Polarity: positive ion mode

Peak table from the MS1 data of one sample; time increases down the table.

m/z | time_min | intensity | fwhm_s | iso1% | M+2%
485.322 | 15.86 | 4.5e1 | 8 | - | -
591.539 | 15.86 | 3.3e1 | 4 | - | -
453.762 | 15.86 | 2.7e1 | 13 | - | -
569.558 | 15.86 | 2.6e1 | 7 | - | -
561.488 | 15.86 | 1.9e1 | 8 | - | -
597.590 | 15.86 | 1.8e1 | 4 | - | -
101.014 | 15.86 | 1.7e1 | 11 | - | -
634.584 | 15.86 | 5.7e1 | 28 | - | -
648.599 | 15.86 | 4.4e1 | 5 | - | -
165.991 | 15.86 | 2.5e1 | 5 | - | -
616.377 | 15.86 | 2.4e1 | 4 | - | -
241.874 | 15.86 | 2.4e1 | 3 | - | -
927.184 | 15.86 | 2.0e1 | 4 | - | -
558.467 | 15.86 | 1.9e1 | 6 | - | -
524.482 | 15.87 | 5.1e1 | 5 | - | -
676.629 | 15.87 | 2.8e1 | 3 | - | -
558.485 | 15.87 | 1.7e1 | 6 | - | -
548.481 | 15.88 | 5.5e1 | 12 | - | -
618.380 | 15.88 | 4.4e1 | 3 | - | -
541.508 | 15.88 | 2.8e1 | 8 | - | -
544.455 | 15.88 | 1.7e1 | 6 | - | -
486.318 | 15.88 | 1.6e1 | 4 | - | -
611.572 | 15.88 | 1.6e1 | 3 | - | -
632.578 | 15.89 | 5.6e1 | 5 | - | -
601.376 | 15.89 | 3.9e1 | 5 | - | -
672.600 | 15.89 | 2.2e1 | 4 | - | -
406.309 | 15.89 | 2.2e1 | 5 | - | -
229.140 | 15.89 | 1.9e1 | 3 | - | -
733.431 | 15.89 | 1.4e1 | 4 | - | -
380.196 | 15.90 | 5.9e1 | 3 | - | -
560.482 | 15.90 | 4.9e1 | 4 | - | -
596.572 | 15.90 | 4.3e1 | 6 | - | -
662.617 | 15.90 | 3.9e1 | 8 | - | -
630.548 | 15.90 | 3.3e1 | 4 | - | -
664.620 | 15.90 | 3.2e1 | 3 | - | -
339.174 | 15.90 | 3.0e1 | 3 | - | -
617.552 | 15.90 | 2.3e1 | 5 | - | -
967.447 | 15.90 | 1.8e1 | 5 | - | -
115.969 | 15.90 | 1.7e1 | 6 | - | -
675.611 | 15.90 | 1.6e1 | 5 | - | -
547.472 | 15.90 | 1.4e1 | 4 | - | -
580.542 | 15.91 | 8.1e1 | 27 | - | -
737.433 | 15.91 | 7.9e1 | 6 | 64 | -
538.506 | 15.91 | 6.6e1 | 7 | - | -
618.553 | 15.91 | 6.0e1 | 15 | - | -
382.184 | 15.91 | 4.6e1 | 3 | - | -
526.503 | 15.91 | 4.1e1 | 5 | - | -
535.473 | 15.91 | 2.6e1 | 17 | - | -
103.964 | 15.91 | 1.7e1 | 4 | - | -
737.425 | 15.92 | 9.0e1 | 4 | 56 | -
604.541 | 15.92 | 7.0e1 | 13 | - | -
506.431 | 15.92 | 2.2e1 | 6 | - | -
142.994 | 15.92 | 2.1e1 | 3 | - | -
471.312 | 15.92 | 2.1e1 | 7 | - | -
215.121 | 15.92 | 1.9e1 | 6 | - | -
382.942 | 15.92 | 1.7e1 | 4 | - | -
566.526 | 15.92 | 7.9e1 | 10 | - | -
527.501 | 15.92 | 2.3e1 | 5 | - | -
589.510 | 15.92 | 2.2e1 | 5 | - | -
515.334 | 15.92 | 1.8e1 | 5 | - | -
598.604 | 15.92 | 1.4e1 | 6 | - | -
564.514 | 15.93 | 7.8e1 | 16 | - | -
611.429 | 15.93 | 4.8e1 | 6 | - | -
815.470 | 15.93 | 3.2e1 | 7 | - | -
619.550 | 15.93 | 3.0e1 | 4 | - | -
182.193 | 15.93 | 1.4e1 | 3 | - | -
441.292 | 15.94 | 8.4e1 | 6 | - | -
523.326 | 15.94 | 4.3e1 | 4 | - | -
553.525 | 15.94 | 4.1e1 | 5 | - | -
773.465 | 15.94 | 4.0e1 | 5 | - | -
631.553 | 15.94 | 2.8e1 | 6 | - | -
183.966 | 15.94 | 1.9e1 | 7 | - | -
618.565 | 15.95 | 5.3e1 | 9 | - | -
494.441 | 15.95 | 2.7e1 | 4 | - | -
482.438 | 15.95 | 2.6e1 | 3 | - | -
670.587 | 15.95 | 1.7e1 | 10 | - | -
528.507 | 15.95 | 1.7e1 | 5 | - | -
648.597 | 15.96 | 4.1e1 | 6 | - | -
567.533 | 15.96 | 3.8e1 | 14 | - | -
589.524 | 15.96 | 2.9e1 | 4 | - | -
145.960 | 15.96 | 2.6e1 | 5 | - | -
273.156 | 15.96 | 2.1e1 | 6 | - | -
659.585 | 15.96 | 1.8e1 | 4 | - | -
787.412 | 15.96 | 1.7e1 | 4 | - | -
529.336 | 15.96 | 1.6e1 | 5 | - | -
688.626 | 15.96 | 1.6e1 | 5 | - | -
552.515 | 15.97 | 8.4e1 | 41 | - | -
592.544 | 15.97 | 7.5e1 | 8 | 61 | -
628.542 | 15.97 | 3.3e1 | 5 | - | -
539.494 | 15.97 | 2.6e1 | 4 | - | -
555.514 | 15.97 | 2.5e1 | 5 | - | -
626.522 | 15.97 | 2.5e1 | 4 | - | -
137.965 | 15.97 | 1.5e1 | 7 | - | -
140.999 | 15.97 | 4.1e1 | 4 | - | -
579.538 | 15.97 | 3.6e1 | 5 | - | -
607.556 | 15.97 | 3.5e1 | 17 | - | -
102.132 | 15.97 | 2.1e1 | 9 | - | -
419.297 | 15.97 | 1.4e1 | 4 | - | -
184.988 | 15.98 | 6.9e1 | 4 | - | -
540.507 | 15.98 | 5.4e1 | 8 | - | -
551.501 | 15.98 | 3.0e1 | 5 | - | -
661.375 | 15.98 | 2.5e1 | 6 | - | -
181.121 | 15.98 | 2.4e1 | 3 | - | -
715.147 | 15.98 | 2.4e1 | 3 | - | -
665.357 | 15.99 | 5.2e1 | 4 | - | -
615.362 | 15.99 | 3.9e1 | 5 | - | -
633.578 | 15.99 | 2.6e1 | 8 | - | -
539.510 | 15.99 | 2.6e1 | 3 | - | -
647.582 | 15.99 | 2.0e1 | 6 | - | -
341.923 | 16.00 | 3.2e1 | 7 | - | -
223.990 | 16.00 | 2.7e1 | 3 | - | -
523.481 | 16.00 | 2.3e1 | 6 | - | -
634.375 | 16.00 | 2.0e1 | 5 | - | -
140.966 | 16.00 | 2.0e1 | 7 | - | -
581.539 | 16.01 | 4.6e1 | 6 | - | -
158.968 | 16.01 | 2.7e1 | 4 | - | -
609.577 | 16.01 | 2.2e1 | 7 | - | -
500.495 | 16.01 | 1.6e1 | 4 | - | -
606.557 | 16.02 | 7.7e1 | 21 | - | -
550.507 | 16.02 | 5.8e1 | 4 | - | -
568.541 | 16.02 | 5.5e1 | 4 | - | -
579.530 | 16.02 | 4.6e1 | 3 | - | -
350.261 | 16.02 | 3.4e1 | 4 | - | -
537.487 | 16.02 | 2.8e1 | 10 | - | -
696.601 | 16.02 | 1.8e1 | 4 | - | -
620.573 | 16.02 | 9.1e1 | 6 | 43 | -
332.283 | 16.02 | 8.4e1 | 2 | - | -
634.592 | 16.02 | 4.4e1 | 5 | - | -
577.520 | 16.02 | 3.2e1 | 6 | - | -
609.568 | 16.02 | 3.0e1 | 7 | - | -
421.235 | 16.02 | 2.7e1 | 5 | - | -
603.366 | 16.02 | 1.5e1 | 4 | - | -
310.812 | 16.03 | 9.2e1 | 2 | - | -
410.219 | 16.03 | 6.3e1 | 5 | 33 | -
548.489 | 16.03 | 4.5e1 | 12 | - | -
275.265 | 16.03 | 4.4e1 | 3 | - | -
618.546 | 16.04 | 5.7e1 | 6 | - | -
660.610 | 16.04 | 3.3e1 | 9 | - | -
546.473 | 16.04 | 3.0e1 | 7 | - | -
541.523 | 16.04 | 2.2e1 | 9 | - | -
103.964 | 16.04 | 1.4e1 | 5 | - | -
141.001 | 16.05 | 5.1e1 | 3 | - | -
631.562 | 16.05 | 2.4e1 | 7 | - | -
229.142 | 16.05 | 2.0e1 | 5 | - | -
215.120 | 16.05 | 1.5e1 | 4 | - | -
592.538 | 16.06 | 8.5e1 | 8 | - | -
902.493 | 16.06 | 4.5e1 | 5 | - | -
605.547 | 16.06 | 3.2e1 | 5 | - | -
637.601 | 16.06 | 2.6e1 | 6 | - | -
527.500 | 16.06 | 1.8e1 | 8 | - | -
550.499 | 16.07 | 6.0e1 | 21 | 44 | -
649.608 | 16.07 | 2.6e1 | 12 | - | -
569.554 | 16.07 | 2.6e1 | 5 | - | -
140.962 | 16.07 | 1.7e1 | 4 | - | -
471.325 | 16.07 | 1.6e1 | 6 | - | -
811.446 | 16.08 | 5.0e1 | 5 | - | -
441.288 | 16.08 | 4.2e1 | 13 | - | -
591.541 | 16.08 | 3.4e1 | 7 | - | -
553.528 | 16.08 | 3.2e1 | 5 | - | -
508.451 | 16.08 | 3.0e1 | 8 | - | -
656.574 | 16.08 | 2.5e1 | 12 | - | -
589.514 | 16.08 | 2.2e1 | 8 | - | -
575.488 | 16.08 | 2.0e1 | 4 | - | -
526.503 | 16.08 | 4.5e1 | 6 | - | -
223.984 | 16.08 | 3.4e1 | 5 | - | -
609.580 | 16.08 | 3.3e1 | 8 | - | -
496.466 | 16.08 | 3.0e1 | 6 | - | -
639.617 | 16.08 | 2.5e1 | 6 | - | -
670.600 | 16.08 | 2.2e1 | 4 | - | -
511.469 | 16.08 | 1.9e1 | 8 | - | -
576.512 | 16.09 | 6.8e1 | 34 | 43 | -
594.564 | 16.09 | 6.6e1 | 7 | - | -
182.974 | 16.09 | 5.8e1 | 5 | - | -
650.615 | 16.09 | 3.6e1 | 15 | - | -
453.760 | 16.09 | 2.7e1 | 15 | - | -
635.589 | 16.09 | 2.2e1 | 4 | - | -
182.189 | 16.09 | 2.0e1 | 9 | - | -
468.419 | 16.09 | 1.6e1 | 4 | - | -
601.226 | 16.09 | 1.4e1 | 3 | - | -
562.495 | 16.10 | 5.8e1 | 8 | - | -
632.564 | 16.10 | 5.3e1 | 19 | - | -
636.593 | 16.10 | 4.9e1 | 18 | - | -
588.507 | 16.10 | 4.3e1 | 3 | - | -
595.558 | 16.10 | 3.8e1 | 19 | - | -
659.582 | 16.10 | 1.5e1 | 6 | - | -
536.484 | 16.11 | 6.4e1 | 12 | - | -
648.586 | 16.11 | 4.3e1 | 5 | - | -
624.599 | 16.11 | 3.0e1 | 7 | - | -
583.396 | 16.11 | 2.4e1 | 6 | - | -
558.478 | 16.11 | 2.3e1 | 6 | - | -
631.547 | 16.11 | 2.2e1 | 6 | - | -
559.350 | 16.11 | 1.5e1 | 4 | - | -
522.474 | 16.12 | 4.0e1 | 11 | - | -
606.550 | 16.13 | 6.8e1 | 4 | - | -
510.469 | 16.13 | 3.9e1 | 3 | - | -
605.540 | 16.13 | 3.7e1 | 5 | - | -
103.961 | 16.13 | 2.4e1 | 5 | - | -
603.523 | 16.13 | 2.0e1 | 5 | - | -
492.438 | 16.13 | 1.7e1 | 6 | - | -
646.578 | 16.13 | 4.1e1 | 16 | - | -
674.606 | 16.13 | 3.0e1 | 14 | - | -
611.602 | 16.13 | 2.2e1 | 3 | - | -
544.462 | 16.13 | 1.8e1 | 7 | - | -
612.507 | 16.13 | 1.8e1 | 2 | - | -
639.635 | 16.13 | 1.7e1 | 4 | - | -
528.512 | 16.13 | 1.6e1 | 5 | - | -
538.498 | 16.14 | 7.1e1 | 36 | - | -
618.555 | 16.14 | 6.2e1 | 15 | - | -
644.572 | 16.14 | 4.1e1 | 5 | - | -
664.618 | 16.14 | 3.0e1 | 6 | - | -
112.522 | 16.14 | 2.2e1 | 10 | - | -
541.516 | 16.14 | 1.9e1 | 7 | - | -
646.588 | 16.15 | 4.0e1 | 8 | - | -
526.500 | 16.15 | 3.7e1 | 3 | - | -
660.599 | 16.15 | 3.4e1 | 5 | - | -
642.555 | 16.15 | 2.0e1 | 3 | - | -
601.389 | 16.16 | 3.9e1 | 4 | - | -
311.304 | 16.16 | 3.8e1 | 4 | - | -
581.536 | 16.16 | 3.4e1 | 4 | - | -
496.457 | 16.16 | 3.1e1 | 9 | - | -
617.540 | 16.16 | 2.2e1 | 4 | - | -
661.381 | 16.16 | 1.9e1 | 4 | - | -
540.516 | 16.17 | 5.0e1 | 34 | - | -
662.621 | 16.17 | 3.2e1 | 9 | - | -
514.514 | 16.17 | 2.0e1 | 3 | - | -
443.298 | 16.17 | 1.6e1 | 4 | - | -
596.575 | 16.18 | 5.3e1 | 10 | - | -
637.596 | 16.18 | 2.4e1 | 3 | - | -
594.555 | 16.19 | 7.4e1 | 25 | - | -
599.368 | 16.19 | 7.3e1 | 6 | - | -
250.176 | 16.19 | 5.2e1 | 3 | - | -
572.495 | 16.19 | 2.1e1 | 5 | - | -
575.492 | 16.19 | 2.0e1 | 5 | - | -
592.545 | 16.19 | 7.4e1 | 5 | - | -
184.985 | 16.19 | 4.9e1 | 6 | - | -
621.576 | 16.19 | 3.5e1 | 7 | - | -
551.504 | 16.19 | 2.8e1 | 8 | - | -
182.187 | 16.19 | 2.0e1 | 3 | - | -
535.483 | 16.19 | 1.7e1 | 3 | - | -
604.540 | 16.20 | 6.0e1 | 17 | - | -
648.599 | 16.20 | 3.9e1 | 6 | - | -
146.982 | 16.20 | 3.8e1 | 8 | - | -
547.463 | 16.20 | 1.5e1 | 6 | - | -
538.510 | 16.21 | 5.3e1 | 4 | - | -
524.480 | 16.21 | 4.6e1 | 6 | - | -
602.533 | 16.21 | 4.5e1 | 4 | - | -
512.483 | 16.21 | 3.8e1 | 8 | - | -
712.634 | 16.21 | 1.6e1 | 4 | - | -
522.471 | 16.22 | 3.7e1 | 4 | - | -
158.966 | 16.22 | 2.6e1 | 7 | - | -
480.426 | 16.22 | 2.1e1 | 3 | - | -
103.964 | 16.22 | 2.1e1 | 3 | - | -
590.530 | 16.23 | 6.7e1 | 21 | - | -
588.504 | 16.23 | 4.1e1 | 6 | - | -
595.564 | 16.23 | 3.5e1 | 14 | - | -
413.249 | 16.23 | 2.9e1 | 7 | - | -
586.487 | 16.23 | 2.8e1 | 5 | - | -
397.281 | 16.23 | 1.9e1 | 3 | - | -
620.573 | 16.24 | 7.0e1 | 27 | - | -
622.583 | 16.24 | 5.6e1 | 15 | 44 | -
102.134 | 16.24 | 1.8e1 | 13 | - | -
596.567 | 16.24 | 5.5e1 | 6 | - | -
574.496 | 16.24 | 3.8e1 | 14 | - | -
553.510 | 16.24 | 2.9e1 | 12 | - | -
186.148 | 16.24 | 1.5e1 | 2 | - | -
593.545 | 16.25 | 4.2e1 | 8 | - | -
494.438 | 16.25 | 2.0e1 | 5 | - | -
639.626 | 16.25 | 1.5e1 | 4 | - | -
610.579 | 16.26 | 3.4e1 | 7 | - | -
301.139 | 16.26 | 1.5e1 | 3 | - | -
522.465 | 16.27 | 3.9e1 | 7 | - | -
110.024 | 16.27 | 2.6e1 | 7 | - | -
536.479 | 16.28 | 4.5e1 | 7 | - | -
662.613 | 16.28 | 3.9e1 | 4 | - | -
560.481 | 16.28 | 3.2e1 | 2 | - | -
215.124 | 16.28 | 2.4e1 | 4 | - | -
482.434 | 16.28 | 2.3e1 | 7 | - | -
532.458 | 16.28 | 2.3e1 | 6 | - | -
621.569 | 16.29 | 2.8e1 | 5 | - | -
506.441 | 16.29 | 1.8e1 | 5 | - | -
927.182 | 16.29 | 1.7e1 | 5 | - | -
615.534 | 16.29 | 1.5e1 | 4 | - | -
606.554 | 16.30 | 6.5e1 | 5 | - | -
646.583 | 16.30 | 4.3e1 | 4 | - | -
143.965 | 16.30 | 4.3e1 | 9 | - | -
631.561 | 16.30 | 2.9e1 | 3 | - | -
715.152 | 16.30 | 2.2e1 | 15 | - | -
652.628 | 16.30 | 2.2e1 | 7 | - | -
607.255 | 16.30 | 6.8e1 | 3 | - | -
581.542 | 16.30 | 3.6e1 | 10 | - | -
319.288 | 16.30 | 3.6e1 | 3 | - | -
471.316 | 16.30 | 2.2e1 | 9 | - | -
144.986 | 16.31 | 7.1e1 | 56 | - | -
551.496 | 16.31 | 2.9e1 | 4 | - | -
512.493 | 16.31 | 2.9e1 | 7 | - | -
664.621 | 16.31 | 2.7e1 | 5 | - | -
494.787 | 16.31 | 1.9e1 | 6 | - | -
628.536 | 16.32 | 3.5e1 | 7 | - | -
672.600 | 16.32 | 2.8e1 | 2 | - | -
508.458 | 16.32 | 2.4e1 | 7 | - | -
498.466 | 16.32 | 2.3e1 | 3 | - | -
647.581 | 16.32 | 2.3e1 | 6 | - | -
518.437 | 16.32 | 1.8e1 | 2 | - | -
544.453 | 16.32 | 1.5e1 | 4 | - | -
568.540 | 16.33 | 5.2e1 | 9 | - | -
925.577 | 16.33 | 2.4e1 | 2 | - | -
622.590 | 16.34 | 4.9e1 | 7 | - | -
534.463 | 16.34 | 3.0e1 | 2 | - | -
471.305 | 16.34 | 2.1e1 | 6 | - | -
575.501 | 16.34 | 1.9e1 | 3 | - | -
136.027 | 16.34 | 1.5e1 | 4 | - | -
634.592 | 16.35 | 3.8e1 | 5 | - | -
560.472 | 16.35 | 3.1e1 | 5 | - | -
658.593 | 16.35 | 2.8e1 | 8 | - | -
537.497 | 16.35 | 2.6e1 | 5 | - | -
223.986 | 16.35 | 2.1e1 | 8 | - | -
541.508 | 16.35 | 2.0e1 | 6 | - | -
578.530 | 16.35 | 7.4e1 | 13 | - | -
273.159 | 16.35 | 3.7e1 | 11 | - | -
588.512 | 16.35 | 3.6e1 | 4 | - | -
658.567 | 16.35 | 3.2e1 | 4 | 47 | -
881.555 | 16.35 | 3.2e1 | 3 | 69 | -
229.142 | 16.35 | 2.3e1 | 3 | - | -
632.566 | 16.36 | 5.4e1 | 20 | - | -
554.530 | 16.36 | 4.8e1 | 4 | - | -
930.162 | 16.36 | 1.5e1 | 3 | - | -
587.498 | 16.36 | 1.5e1 | 5 | - | -
607.561 | 16.37 | 3.2e1 | 11 | - | -
485.334 | 16.37 | 2.6e1 | 3 | - | -
141.963 | 16.38 | 6.6e1 | 11 | - | -
618.549 | 16.38 | 4.8e1 | 7 | - | -
184.982 | 16.38 | 4.3e1 | 8 | - | -
562.493 | 16.38 | 4.3e1 | 4 | - | -
565.519 | 16.38 | 2.9e1 | 4 | - | -
341.918 | 16.38 | 2.4e1 | 4 | - | -
186.142 | 16.38 | 1.8e1 | 4 | - | -
525.488 | 16.38 | 1.7e1 | 5 | - | -
484.450 | 16.38 | 1.6e1 | 6 | - | -
660.596 | 16.39 | 3.1e1 | 9 | - | -
443.320 | 16.39 | 1.6e1 | 5 | - | -
686.635 | 16.39 | 1.5e1 | 5 | - | -
550.512 | 16.40 | 5.5e1 | 5 | - | -
605.546 | 16.40 | 3.7e1 | 3 | - | -
146.979 | 16.40 | 3.0e1 | 4 | - | -
627.154 | 16.40 | 2.8e1 | 5 | - | -
453.765 | 16.40 | 2.7e1 | 6 | - | -
498.473 | 16.40 | 2.4e1 | 2 | - | -
620.560 | 16.41 | 5.7e1 | 6 | - | -
576.511 | 16.41 | 4.8e1 | 6 | - | -
536.479 | 16.41 | 4.6e1 | 9 | - | -
548.492 | 16.41 | 3.8e1 | 13 | - | -
567.534 | 16.41 | 3.5e1 | 14 | - | -
638.608 | 16.41 | 2.9e1 | 6 | - | -
649.605 | 16.41 | 2.4e1 | 4 | - | -
929.170 | 16.41 | 1.4e1 | 4 | - | -
606.556 | 16.41 | 7.1e1 | 15 | - | -
626.167 | 16.41 | 4.5e1 | 5 | - | -
215.123 | 16.41 | 3.0e1 | 8 | - | -
560.484 | 16.41 | 2.8e1 | 9 | - | -
184.988 | 16.41 | 2.6e1 | 5 | - | -
651.619 | 16.41 | 1.6e1 | 6 | - | -
634.575 | 16.42 | 5.9e1 | 9 | - | -
182.978 | 16.42 | 3.5e1 | 8 | - | -
139.993 | 16.42 | 2.9e1 | 12 | - | -
182.191 | 16.42 | 2.5e1 | 6 | - | -
601.469 | 16.42 | 2.4e1 | 2 | - | -
788.535 | 16.42 | 1.5e1 | 4 | - | -
616.545 | 16.43 | 5.3e1 | 6 | - | -
614.137 | 16.43 | 4.8e1 | 10 | - | -
603.531 | 16.43 | 2.7e1 | 5 | - | -
640.524 | 16.43 | 1.6e1 | 4 | - | -
624.157 | 16.44 | 8.9e1 | 12 | - | -
265.958 | 16.44 | 2.6e1 | 5 | - | -
672.605 | 16.44 | 2.6e1 | 5 | - | -
158.962 | 16.44 | 2.5e1 | 6 | - | -
617.093 | 16.44 | 2.5e1 | 7 | - | -
647.593 | 16.44 | 2.4e1 | 3 | - | -
129.995 | 16.44 | 2.0e1 | 5 | - | -
639.175 | 16.45 | 6.9e1 | 8 | - | -
615.105 | 16.45 | 6.9e1 | 9 | - | -
650.604 | 16.45 | 3.4e1 | 7 | - | -
619.572 | 16.45 | 3.2e1 | 7 | - | -
494.447 | 16.45 | 2.5e1 | 5 | - | -
341.922 | 16.45 | 2.2e1 | 6 | - | -
518.435 | 16.45 | 1.5e1 | 7 | - | -
576.520 | 16.46 | 5.0e1 | 5 | - | -
605.537 | 16.46 | 2.8e1 | 6 | - | -
628.545 | 16.46 | 2.6e1 | 5 | - | -
626.519 | 16.46 | 1.5e1 | 5 | - | -
608.566 | 16.46 | 5.5e1 | 20 | - | -
602.518 | 16.46 | 4.1e1 | 6 | - | -
627.144 | 16.46 | 2.5e1 | 5 | - | -
596.565 | 16.47 | 5.8e1 | 8 | 44 | -
610.595 | 16.47 | 3.9e1 | 5 | - | -
634.586 | 16.47 | 3.9e1 | 5 | - | -
614.155 | 16.47 | 3.5e1 | 5 | - | -
512.491 | 16.47 | 2.8e1 | 6 | - | -
635.594 | 16.47 | 2.7e1 | 8 | - | -
645.565 | 16.47 | 1.8e1 | 4 | - | -
813.454 | 16.48 | 7.5e1 | 4 | - | -
